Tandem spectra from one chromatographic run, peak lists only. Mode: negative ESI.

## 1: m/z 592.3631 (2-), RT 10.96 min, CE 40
mz,intensity
112.984,9
152.995,63
267.235,21
279.233,100
280.236,10
303.455,13
415.228,13
694.998,7
944.322,7
982.868,9

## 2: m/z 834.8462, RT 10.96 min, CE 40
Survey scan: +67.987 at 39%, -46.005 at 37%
mz,intensity
97.990,16
112.984,100
222.961,24
224.823,33
229.947,21
290.948,31
394.951,18
426.924,37

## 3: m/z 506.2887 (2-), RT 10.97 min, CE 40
mz,intensity
78.958,23
152.995,68
220.121,8
253.217,11
255.233,88
267.233,100
268.235,13
295.263,11
506.288,48
745.347,12

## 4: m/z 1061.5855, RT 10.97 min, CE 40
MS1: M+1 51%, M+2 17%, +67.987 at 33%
mz,intensity
78.958,82
96.968,6
112.984,4
152.995,100
267.233,88
268.235,6
349.117,5
421.234,3
771.353,3
1061.583,58

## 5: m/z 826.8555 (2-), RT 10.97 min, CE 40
mz,intensity
130.944,21
180.972,33
248.960,100
303.453,47
316.949,62
384.933,37
520.911,23
586.270,20
588.900,22
656.889,30

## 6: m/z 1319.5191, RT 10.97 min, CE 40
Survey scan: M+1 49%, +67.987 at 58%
mz,intensity
112.985,25
152.995,100
196.038,8
224.809,8
267.233,66
317.054,8
471.214,7
554.927,18
737.160,8
1047.577,16

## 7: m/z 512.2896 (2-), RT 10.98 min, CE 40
mz,intensity
78.958,10
152.995,28
196.037,2
267.233,100
268.236,8
387.172,2
512.288,24
603.342,5
757.346,12

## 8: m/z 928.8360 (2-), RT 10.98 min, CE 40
mz,intensity
180.972,44
222.997,9
248.960,100
316.947,56
384.935,83
452.923,69
520.909,74
588.897,32
656.889,15
792.861,10

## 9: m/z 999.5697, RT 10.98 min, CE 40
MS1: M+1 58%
mz,intensity
78.958,100
96.968,9
112.984,7
152.995,99
224.805,7
224.827,7
227.201,48
267.232,37
890.503,6
967.545,56

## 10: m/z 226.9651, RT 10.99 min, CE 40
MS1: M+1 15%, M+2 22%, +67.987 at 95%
mz,intensity
74.980,5
86.993,11
92.995,11
102.988,17
114.988,19
130.982,86
142.991,10
158.978,100
162.998,14
206.987,7

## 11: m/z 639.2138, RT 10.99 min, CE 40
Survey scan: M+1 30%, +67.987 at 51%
mz,intensity
78.958,15
79.111,12
81.917,17
112.984,21
151.903,12
235.095,11
267.232,100
435.253,48
503.243,22

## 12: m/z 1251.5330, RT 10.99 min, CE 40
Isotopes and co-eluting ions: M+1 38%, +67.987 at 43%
mz,intensity
112.984,13
152.995,100
196.037,10
267.233,47
317.049,7
560.301,9
603.328,5
779.324,7
869.306,5
1047.567,20

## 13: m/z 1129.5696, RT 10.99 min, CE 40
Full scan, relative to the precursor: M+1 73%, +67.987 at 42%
mz,intensity
78.958,70
112.984,8
152.995,100
217.749,42
217.775,14
267.233,94
268.235,8
421.238,8
1061.583,73
1062.592,10

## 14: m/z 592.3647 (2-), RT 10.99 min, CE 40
mz,intensity
112.984,10
120.772,8
152.995,87
224.394,8
226.077,7
267.234,22
279.233,100
280.236,13
303.452,12
415.227,10

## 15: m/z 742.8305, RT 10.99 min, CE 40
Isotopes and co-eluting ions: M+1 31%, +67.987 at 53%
mz,intensity
78.958,23
100.932,35
115.919,77
130.943,100
152.994,19
198.931,33
224.816,19
334.906,30
631.843,18
719.945,18

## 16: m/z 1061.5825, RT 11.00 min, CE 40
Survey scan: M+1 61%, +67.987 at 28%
mz,intensity
78.958,78
96.968,6
112.984,5
152.995,100
218.099,12
218.126,7
267.233,97
268.236,6
349.116,4
1061.584,59

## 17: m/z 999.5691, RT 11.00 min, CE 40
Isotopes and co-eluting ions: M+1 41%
mz,intensity
78.958,82
96.968,14
112.984,11
152.995,100
227.201,46
259.943,6
267.233,38
372.042,7
397.851,6
967.548,49

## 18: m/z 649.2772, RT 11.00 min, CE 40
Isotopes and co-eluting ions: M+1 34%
mz,intensity
78.958,100
96.968,12
104.952,53
112.985,24
152.994,64
171.006,36
240.929,15
308.916,26
421.239,17
649.284,27

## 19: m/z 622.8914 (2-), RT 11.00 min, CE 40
mz,intensity
112.984,13
152.995,100
157.013,11
267.233,82
268.236,15
295.264,16
449.266,21
464.277,58
465.280,8
560.301,14

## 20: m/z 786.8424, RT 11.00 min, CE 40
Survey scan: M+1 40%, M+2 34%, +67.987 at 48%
mz,intensity
112.984,9
146.960,33
158.204,10
174.955,100
224.815,15
242.943,23
310.930,24
378.919,30
441.300,8
446.904,10

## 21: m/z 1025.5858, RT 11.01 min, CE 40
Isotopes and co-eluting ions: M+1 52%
mz,intensity
78.958,66
96.968,7
152.995,100
267.233,62
268.236,3
421.236,3
560.299,31
561.302,2
603.341,3
1025.587,37

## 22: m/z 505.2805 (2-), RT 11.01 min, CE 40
mz,intensity
78.958,20
152.995,47
164.926,19
174.955,15
217.977,56
253.217,51
255.234,18
267.233,100
437.261,11
505.282,13

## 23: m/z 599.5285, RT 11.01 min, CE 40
mz,intensity
78.958,47
102.948,49
146.938,62
152.995,69
189.010,23
190.928,39
267.232,100
279.234,39
464.276,35
475.547,26

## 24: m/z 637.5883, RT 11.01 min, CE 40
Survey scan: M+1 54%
mz,intensity
78.958,100
152.995,79
245.836,20
315.933,21
330.394,20
515.020,19
544.415,18
561.308,26

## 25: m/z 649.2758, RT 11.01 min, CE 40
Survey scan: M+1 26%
mz,intensity
78.958,100
104.953,56
112.984,28
152.995,79
171.005,33
224.820,15
240.927,19
308.916,30
421.237,17
649.282,32

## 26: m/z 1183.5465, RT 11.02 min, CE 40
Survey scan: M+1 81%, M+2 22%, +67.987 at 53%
mz,intensity
112.984,9
152.995,100
196.037,7
267.233,59
292.059,5
317.052,5
560.300,6
585.293,4
779.330,11
1047.572,27

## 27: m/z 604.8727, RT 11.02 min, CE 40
mz,intensity
78.958,77
112.984,20
152.995,100
248.960,11
267.233,64
268.237,23
292.058,10
421.237,14
560.298,40
561.305,10

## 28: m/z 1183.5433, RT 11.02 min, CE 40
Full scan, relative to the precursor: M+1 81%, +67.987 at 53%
mz,intensity
96.969,5
112.985,8
152.995,100
196.038,5
267.233,57
292.062,5
560.303,9
765.248,5
779.327,12
1047.568,32

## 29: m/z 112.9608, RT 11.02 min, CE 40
mz,intensity
68.994,100
84.990,22
94.882,6
97.930,21

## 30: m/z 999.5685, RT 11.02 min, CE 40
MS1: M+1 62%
mz,intensity
78.958,94
96.969,6
112.985,11
152.995,100
224.814,11
227.201,39
227.266,6
267.232,41
967.549,44
968.551,9

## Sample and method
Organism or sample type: Edwardsiella tarda
MS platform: Agilent 6470A
Sample: medium: M9 minimal medium; material: Bacterial cells; strain: ATCC 15947; time: 5 h; treatment: exogenous L-arginine; chromatography: Normal phase; Agilent ZORBAX Eclipse Plus C18 (100 x 2.1 mm, 3.5 µm)
Project: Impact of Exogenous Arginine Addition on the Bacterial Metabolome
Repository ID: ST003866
